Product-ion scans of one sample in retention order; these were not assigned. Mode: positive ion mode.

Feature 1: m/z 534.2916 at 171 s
top | 284.1613,251.1385,163.0389
high | 285.1657,267.1329
mid | 266.1535,252.1426,249.1234,235.1159,234.1129,231.1124,221.1276,219.1137,207.1091,189.1003,164.0417,89.1052
low | 238.1676

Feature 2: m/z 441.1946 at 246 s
top | 163.0380
high | 439.2091,291.1689,220.0966
mid | 423.1619,421.2006,370.1691,365.2534,293.1887,277.1540,221.0889,201.1133,181.1408,164.0423,145.0738,145.0283,130.0486,109.0730

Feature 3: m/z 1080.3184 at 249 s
top | 163.0390
high | 355.1027
mid | 377.0840,374.0699,356.1043,164.0427
low | 747.1487,567.1109,551.6158,551.2097,551.1237,371.1437,370.1692,289.0652,271.0626,168.1106,135.0389,112.0869

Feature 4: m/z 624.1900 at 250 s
top | 622.0280
mid | 540.0054,477.9886,475.9957,393.9741,177.0541
low | 558.0162,541.0084,455.9838,415.9749,413.9741,331.9554,289.9424,287.9478,274.9368,178.0581,145.0290

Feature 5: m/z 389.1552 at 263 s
top | 166.0879,120.0800
high | 121.0841
mid | 387.2305,387.1947,372.1453,369.2011,299.1441,284.1445,266.1279,207.1357,189.1232,160.0830,149.1024,149.0593,148.0782,146.0601,131.0492

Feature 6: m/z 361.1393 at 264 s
top | 359.2081,345.1818,344.1840,326.0992,315.1730,297.1282,285.1562,284.0904,271.1472,256.0915,255.1426,229.1003,218.0913,216.1163,212.1077,167.0953,161.1041,135.0921

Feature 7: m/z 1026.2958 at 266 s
top | 293.1025,258.0434,147.0450
high | 420.0938,413.1235,289.0727,283.0794,275.0904,121.0295
mid | 579.1728,414.1205,294.1043,272.0592,271.0632,189.0562,169.0460,148.0450,119.0521

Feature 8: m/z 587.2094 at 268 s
top | 147.0436
high | 293.1023,259.0939,211.0717,194.0466
mid | 585.2594,573.2654,304.1294,294.1052,274.1289,260.0921,212.0727,193.1035,192.0679,165.1070,165.0667,163.0819,148.0481

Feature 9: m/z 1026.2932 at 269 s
top | 293.1012,147.0443,121.0280
high | 414.1232,413.1245,289.0708,283.0826,271.0620,258.0414
mid | 420.0934,294.1055,275.0911,265.0714,232.0634,214.0531,169.0506,151.0368,148.0460

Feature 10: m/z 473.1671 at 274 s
top | 147.0443
mid | 294.1066,293.1017,213.0927,148.0477,119.0468
low | 470.2255,410.2033,241.0923,239.1149,187.0800,185.0954,173.0591,165.0528,163.0410,145.0818,111.0467,107.0508

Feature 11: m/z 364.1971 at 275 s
top | 364.1958,305.1514,207.1118,162.0909
high | 304.1649,261.1571,231.1488,203.0875,200.1072,191.1212,188.0893,187.0880,179.1177,179.0517,172.0798,124.0806,118.0650,95.0626

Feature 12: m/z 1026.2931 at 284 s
top | 271.0601,147.0444
high | 413.1203,294.1057,293.1028,275.0937,121.0274
mid | 433.1115,414.1257,289.0719,287.0573,276.0905,265.0703,258.0430,215.0706,148.0494,146.0618,100.0456

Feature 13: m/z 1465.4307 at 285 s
top | 1465.4323,1011.2777,703.1620,541.1134
high | 1173.3292,1157.3120,1012.2802,865.2189,704.1656,542.1147,271.0587
mid | 1304.3827,1303.3718,1174.3291,1158.3231,995.2570,866.2250,849.2262

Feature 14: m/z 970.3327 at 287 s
top | 354.1338
high | 516.1851,355.1379,293.1015
mid | 970.3338,808.2808,517.1893,498.1723,336.1224,294.1064,228.1012,147.0440
low | 809.2861,518.1909,396.1429,356.1386,337.1203,148.0464

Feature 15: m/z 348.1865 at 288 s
top | 222.1129,123.0442
mid | 293.1860,223.1162,165.0552,124.0464,112.1124
low | 294.1886,236.1285,221.1281,166.0566,137.0602,129.1390

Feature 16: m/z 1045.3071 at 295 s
top | 271.0601
high | 887.2648,725.2106,433.1150
mid | 1043.3380,888.2538,726.2335,726.1949,595.1564,434.1199,294.1066,293.1003,272.0647,211.0959,148.0461,147.0413
low | 812.3467,729.7787

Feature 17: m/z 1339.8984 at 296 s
top | 887.2590,271.0598
high | 888.2618,725.2068,433.1110
mid | 889.2632,727.2120,726.2092,434.1155,272.0629
low | 890.2693,435.1161,273.0651

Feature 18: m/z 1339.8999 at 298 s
top | 271.0603
high | 888.2630,887.2579,725.2048,433.1130
mid | 889.2631,727.2110,726.2070,434.1159,293.1009,272.0630,147.0442
low | 890.2752,435.1215,423.0805,294.1027,273.0652

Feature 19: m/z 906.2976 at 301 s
top | 293.1015,289.0703,271.0596,147.0435
high | 121.0272
mid | 725.2031,434.1152,433.1133,381.0949,294.1057,290.0726,275.0902,272.0628,213.0896,148.0471
low | 887.2603,313.0702,231.1009

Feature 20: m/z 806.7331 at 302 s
top | 147.0439
high | 542.1217,541.1125,300.1786,293.1025,271.0586
mid | 803.3331,725.2263,703.1761,443.2071,433.1154,355.1637,294.0996,289.0722,272.0595,127.1377,121.0281,119.0470

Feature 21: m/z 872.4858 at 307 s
top | 872.4871,129.1012
high | 799.4471,570.3245,213.1594,185.1635,147.0759,147.0419
mid | 869.5022,868.4857,799.9536,766.4063,736.3991,693.3661,456.2805,271.0605,246.1452,228.1316

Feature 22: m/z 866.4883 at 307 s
top | 866.4876
mid | 147.0439
low | 864.4850,848.5055,823.2811,679.9173,653.2504,569.7418,563.1592,492.1686,433.1114,421.2188,294.1011,293.1015,287.0553,271.0616,257.0876,256.1894

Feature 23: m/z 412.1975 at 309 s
top | 412.1950,353.1512,307.1435
high | 395.1671,354.1498,352.1626,324.1740,311.1010,306.1543,279.1437,210.0946,189.1007,182.0983,162.0958,161.0792,145.0710,132.0823,120.0843

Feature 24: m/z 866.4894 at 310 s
top | 866.4901
high | 271.0608
mid | 864.4725,863.3917,644.5031,601.2444,592.2046,579.1668,525.1887,375.1497,356.1561,343.1328,293.0989,283.0733,272.0621,234.0849,147.0440,116.0704

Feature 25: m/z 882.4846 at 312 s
top | 271.0599
high | 882.4877
mid | 725.2103,433.1136,293.1019,147.0424
low | 791.4247,724.3087,674.3300,381.1313,367.1594,294.1058,271.1129,181.1169,176.0771,157.9866,129.0996,114.0247

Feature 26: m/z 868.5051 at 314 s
top | 868.5037,866.4933
low | 866.9009,865.3129,725.1926,613.2091,469.2003,397.1540,362.1815,301.0697,272.0735,271.0609,258.1282,241.0795,194.0781,159.0855,147.0446,110.0742

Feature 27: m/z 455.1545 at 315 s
top | 147.0442
high | 293.1089
mid | 383.1719,357.1647,284.1657,273.1767,272.1360,234.0811,212.1087,202.0826,197.0602,180.0607,151.0834,148.0471,130.0942,129.0508,122.0248,83.0516

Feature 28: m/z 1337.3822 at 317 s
top | 293.1008,271.0598,147.0451
high | 726.2067,725.2173,559.1206,541.1074,433.1151
mid | 888.2608,887.2620,703.1660,560.1375,542.1129,434.1184,294.1064,272.0637,213.0932,169.0504

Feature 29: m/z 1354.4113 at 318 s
top | 293.1028,271.0595,147.0439
high | 888.2578,887.2627,726.2031,559.1213,542.1166,541.1091,434.1123,433.1150,272.0636,148.0473
mid | 583.1304,500.1754,330.1461,197.0840,157.0782

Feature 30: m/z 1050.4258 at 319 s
top | 271.0591
high | 1010.9405,293.1004,147.0417,110.0696
mid | 1048.4629,1042.6565,1042.2068,1041.6541,1000.6555,887.2513,727.2131,726.2054,725.1974,272.0575,195.1180,177.0512,176.0971

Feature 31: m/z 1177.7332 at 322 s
top | 271.0589
high | 1070.6787,1070.1891,1069.9355,725.2039,433.1122,293.1032,147.0441
mid | 1070.4287,1069.7058,887.2570,563.2193,378.1584,324.1245,275.0898,272.0631,130.0666,110.0714

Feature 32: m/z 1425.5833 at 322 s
top | 1425.5891,1425.5779,563.2180,377.1561
high | 1421.3043,888.2566,887.2582,725.2013,564.2180,449.1942,448.1876,433.1009,349.1633,324.1270,271.0619,110.0712
mid | 1401.9576,147.0463

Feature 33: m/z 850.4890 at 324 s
top | 850.4879
low | 848.3116,809.5900,718.2425,706.9713,396.1248,345.1371,304.1831,272.0601,261.1303,232.1111,213.1548,198.0889,147.0423,127.0900,120.0792,111.0468,110.0669

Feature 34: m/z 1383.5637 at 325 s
top | 1383.5695,435.1597
high | 436.1640,249.0981,221.1026
mid | 1377.8960,1377.5720,1377.2305,1358.5723,532.2189,435.2234,320.1351,271.0563,261.1208,250.0997,176.0798,147.0432,110.0716

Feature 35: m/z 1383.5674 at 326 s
top | 1383.5703,435.1606,249.0973
high | 1378.2450,436.1625,320.1367,221.1023
mid | 1377.9027,1334.6714,1239.1917,888.2608,725.2061,645.3032,617.3026,437.1655,435.2191,321.1281,271.0581

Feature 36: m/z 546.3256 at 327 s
top | 173.1266
high | 315.1627,250.1132,147.0426
mid | 516.2634,321.1684,311.1458,293.1026,263.1741,247.0931,242.1524,201.1227,200.1255,174.1283,150.0780,132.0837,101.0732,86.0989

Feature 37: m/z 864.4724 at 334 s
top | 864.4733
mid | 862.4664,862.3831,861.4799,860.4801,564.2167,271.0624,249.0965,159.0927,147.0485,84.0840
low | 641.1857,526.1943,433.1070,226.1503,186.0847,141.0660,109.0917

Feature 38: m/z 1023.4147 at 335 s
top | 435.1624,249.0977,221.1037
high | 1023.4143,320.1359,159.0905,130.0634,110.0727
mid | 1019.4180,987.4195,436.1654,378.2039,293.1046,284.1381,271.0600,176.0797,147.0381,129.1009

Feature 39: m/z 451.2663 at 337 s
top | 414.3356
high | 415.3416
mid | 416.3435,396.3242,272.2068,271.2067,253.1934,222.1162,157.1000,147.0461,126.1264,114.0932
low | 163.1107,147.1156,119.0883,115.0908,109.0995,85.0267

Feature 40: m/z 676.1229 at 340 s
top | 279.2315,227.1026,185.1642
high | 326.1690,280.2346,213.1610,201.1253,199.1090,136.0758
mid | 619.3076,341.2006,324.1487,323.1227,297.1768,228.1042,173.1258,147.1120,123.1267

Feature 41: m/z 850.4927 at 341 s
top | 850.4939
low | 848.4775,847.4572,835.4313,702.3566,638.2766,626.2942,595.2359,392.1243,337.1150,272.0657,271.0596,221.0985,202.0583,147.0429,130.0675,129.1025,120.0820

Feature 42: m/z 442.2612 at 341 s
top | 396.3252
high | 398.3396,397.3275
mid | 399.3444
low | 129.0542,99.0458,85.0285

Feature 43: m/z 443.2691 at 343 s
top | 398.3422
high | 399.3448
low | 400.3485,129.0545,85.0289

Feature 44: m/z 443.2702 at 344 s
top | 398.3413
high | 399.3442
mid | 400.3467
low | 129.0536,98.0966,85.0291

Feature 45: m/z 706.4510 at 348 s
top | 706.4512,704.4366
mid | 622.0345,217.1331,120.0807
low | 552.1629,459.7898,449.2897,444.7117,435.1476,420.2191,362.2162,226.1192,193.0979,186.0875,129.1040,115.0909,110.0617

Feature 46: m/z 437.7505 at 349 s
top | 398.3402
high | 399.3462
mid | 400.3452,399.1724,399.1064,258.1121,239.0845,181.0945,177.0616,143.0710,130.0624,121.0646,111.0391,109.0674,107.1009,106.0356,98.0946,85.0294

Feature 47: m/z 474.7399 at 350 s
top | 398.3413
high | 98.9846
mid | 472.2161,400.3523,399.3451,243.0278,227.0323,219.0245,215.0852,152.9957,147.0555,144.0765,134.9904,129.0477,127.0381
low | 320.1627,128.0478,91.0700

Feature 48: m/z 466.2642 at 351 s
top | 398.3432
high | 399.3451,227.0321,167.0115,164.9944,111.0423,98.9835,85.0304,83.0493
mid | 209.0220,203.0178,191.0088,187.0915,159.0882,151.0152,134.0933,127.0379,120.0691

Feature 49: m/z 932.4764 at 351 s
top | 932.4761
mid | 707.4630,706.4498,226.1505,163.0549,123.1210,86.0592
low | 905.7840,871.4787,850.3771,810.1151,445.3322,274.1566,271.0596,241.0885,201.1352,177.0525,167.0500

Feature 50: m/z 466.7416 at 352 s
top | 398.3411
high | 399.3452,209.0216,147.0462,111.0425,98.9809
mid | 390.1858,389.1299,355.1846,307.2232,229.0930,218.1137,185.0121,135.0873,114.1042,105.0734,83.0479,81.0666

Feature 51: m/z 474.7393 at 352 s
top | 398.3416
high | 399.3506,243.0214,111.0421,98.9820
mid | 429.2007,337.1406,292.1107,214.1354,170.9973,168.1440,163.0537,152.9971,127.0347,111.0757,97.0282,93.0752,86.1016

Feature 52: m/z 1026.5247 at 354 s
top | 1026.5265
high | 1024.5161
mid | 997.8647,935.5139,864.3906,851.4673,804.1215,681.1929,578.2159,424.6692,293.1032,271.0621,204.0842,184.1064,163.0574,150.0463,129.1032,97.0258

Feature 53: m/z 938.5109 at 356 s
top | 938.5087
mid | 935.5085,895.5206,894.5251,387.1481,383.3269,264.1494,245.1232,201.1212,195.1487,129.1017
low | 821.4871,812.0806,795.0925,776.3271,481.1756,344.2386,296.1586

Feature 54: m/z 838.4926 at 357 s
top | 838.4952
mid | 720.3666,407.1713,361.1378,263.1259,243.0771,208.1206,184.0695,183.1508,173.1309,98.0686
low | 793.3834,427.1891,325.1133,299.2095,180.0880,120.0843,110.0703

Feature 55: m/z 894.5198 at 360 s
top | 894.5208
mid | 892.4868,878.2304,679.8395,487.1956,306.1612,271.0562,245.1345,170.0678,161.0730,136.0731,116.0678,115.0887,99.0576,84.0439
low | 889.3729,383.3273,197.1704

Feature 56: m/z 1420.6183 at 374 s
top | 1420.6091
high | 1414.9984,116.0699
mid | 1415.2635,1405.6089,1391.0356,1382.9640,1382.3160,1382.2371,1381.9072,1381.6416,1375.9335,1273.1864,1182.2821,600.6085,218.1411,185.0908,175.0538

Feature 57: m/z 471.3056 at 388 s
top | 471.3043,102.0912
high | 123.1185
mid | 450.8964,424.3083,350.0916,319.6592,285.2023,255.0797,211.0998,207.1176,199.1351,195.1127,128.1035,123.0525,112.0758,103.0942,96.0801

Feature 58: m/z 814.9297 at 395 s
top | 326.1709,276.1337,229.1173,120.0795
high | 425.2378,405.1725,375.1880,358.1488,357.1748,258.1060,247.1266,244.0939,230.1184,213.1595,185.1645,183.1140,165.1032,86.0929

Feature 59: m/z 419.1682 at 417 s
top | 119.0485
high | 120.0510
mid | 402.2013,373.1767,267.9569,266.1405,265.1028,230.0928,225.0424,218.0963,214.8694,211.1463,205.0997,203.0574,137.0604,129.0530,109.0606,93.0714

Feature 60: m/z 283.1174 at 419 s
top | 119.0480
mid | 267.0821,243.1182,212.9966,201.0056,190.1070,184.9501,171.0885,155.0612,141.0991,122.1083,121.0471,120.9793,120.0533,111.0464,109.0648,92.0556,91.0549

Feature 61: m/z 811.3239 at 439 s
top | 425.1360
high | 426.1414
mid | 427.1365,409.1627
low | 428.1441,410.1648

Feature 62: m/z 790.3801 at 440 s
top | 387.1797,121.0643,105.0701
high | 409.1613,388.1833,267.1222,129.0540
mid | 404.2024,281.1008,268.1270,147.0663,122.0680,119.0481,106.0729
low | 389.1859,369.1711,111.0443,93.0720

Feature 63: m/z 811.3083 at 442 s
top | 425.1355
high | 427.1378,426.1405
mid | 808.3231,795.3733,778.7615,442.1120,425.2135,410.1712,409.1635,308.9162,263.1358,205.1003,177.1030,153.0671,136.0761,110.0743,86.0999

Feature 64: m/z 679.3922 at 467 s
top | 409.1745,293.2095
high | 410.1761,294.2105
mid | 632.2850,622.0226,575.9045,546.8167,448.2617,427.2054,424.8784,411.1688,325.0141,293.1311,291.1417,249.1823,184.0722,91.0567

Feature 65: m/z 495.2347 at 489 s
top | 495.2326
mid | 479.9156,409.1583,375.1712,354.6564,337.1808,322.2419,315.8033,287.9254,246.9338,221.0453,215.9958,199.0940,192.0666,184.0711,180.9749,147.0004,134.0862

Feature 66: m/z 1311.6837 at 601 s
top | 552.4963
high | 1311.6858,1149.6323,598.1383,553.5020,261.0380,162.0753
mid | 1151.6317,1150.6411,1149.1401,760.1943,554.5118,552.3973,534.4747,438.0778,437.0654,163.0549,134.9695

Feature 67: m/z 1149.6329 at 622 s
top | 552.4949
high | 1149.6304,553.5008,162.0753
mid | 989.5663,715.5605,599.1310,598.1360,554.5118,552.7701,535.4846,494.0174,437.0650,261.0366,203.0545,163.0625,152.1532,91.0491

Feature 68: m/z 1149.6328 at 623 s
top | 552.4968
high | 553.5023
mid | 1149.6306,598.1354,554.5057,298.2759,280.2633,261.0368,162.0767
low | 599.1381,534.4896,437.0674,272.2539,262.2534,262.0398,245.2266,163.0759

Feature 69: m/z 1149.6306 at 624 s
top | 552.4976
high | 553.5008
mid | 1149.6271,598.1362,554.5037,261.0373,162.0754
low | 599.1410,534.4929,437.0678,298.2732,280.2649

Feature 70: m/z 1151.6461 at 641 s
top | 554.5129
high | 1151.6467,555.5172,162.0749
mid | 815.5296,598.1420,556.5210,552.4981,536.4987,437.0757,261.0367,163.0845
low | 620.1265,301.2924,283.2894,282.2808,127.0615,99.0378

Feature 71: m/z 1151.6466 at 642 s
top | 554.5129
high | 1151.6512,555.5180,162.0761
mid | 599.1429,598.1397,553.4915,261.0387,109.0273
low | 1018.9286,665.6237,459.0546,437.0948,282.2747,262.0368,240.2680,186.0855,121.1018

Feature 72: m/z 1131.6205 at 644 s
top | 534.4883
high | 1131.6246,598.1372,535.4911,517.4777,516.4779,261.0359,162.0764
mid | 953.5516,952.5405,536.4925,518.4810,437.0686,262.2528,245.2311
low | 777.5078,776.5026,263.2558

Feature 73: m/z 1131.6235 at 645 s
top | 534.4867
high | 1131.6205,598.1347,535.4899,517.4798,516.4750,262.2533,261.0374,162.0761
mid | 953.5372,952.5431,776.4984,536.4890,263.2566
low | 599.1424,350.3072,296.2603,245.2237

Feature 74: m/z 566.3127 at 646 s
top | 262.2535
high | 516.4759,162.0771
mid | 517.4788,296.2587,263.2555,261.0370,245.2269,144.0670
low | 498.4659,486.4608,350.3104,282.2827,163.0580,97.1022,94.0967,94.0650,84.0458

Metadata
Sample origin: Solanum tuberosum
Mass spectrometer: maXis Impact
Preparation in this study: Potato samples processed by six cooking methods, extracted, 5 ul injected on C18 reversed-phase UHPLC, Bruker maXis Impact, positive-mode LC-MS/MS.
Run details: method: C18 reversed-phase, positive polarity, maXis Impact; treatment: Fries; strain: All Red; material: potato tuber; flesh color: Red
Dataset: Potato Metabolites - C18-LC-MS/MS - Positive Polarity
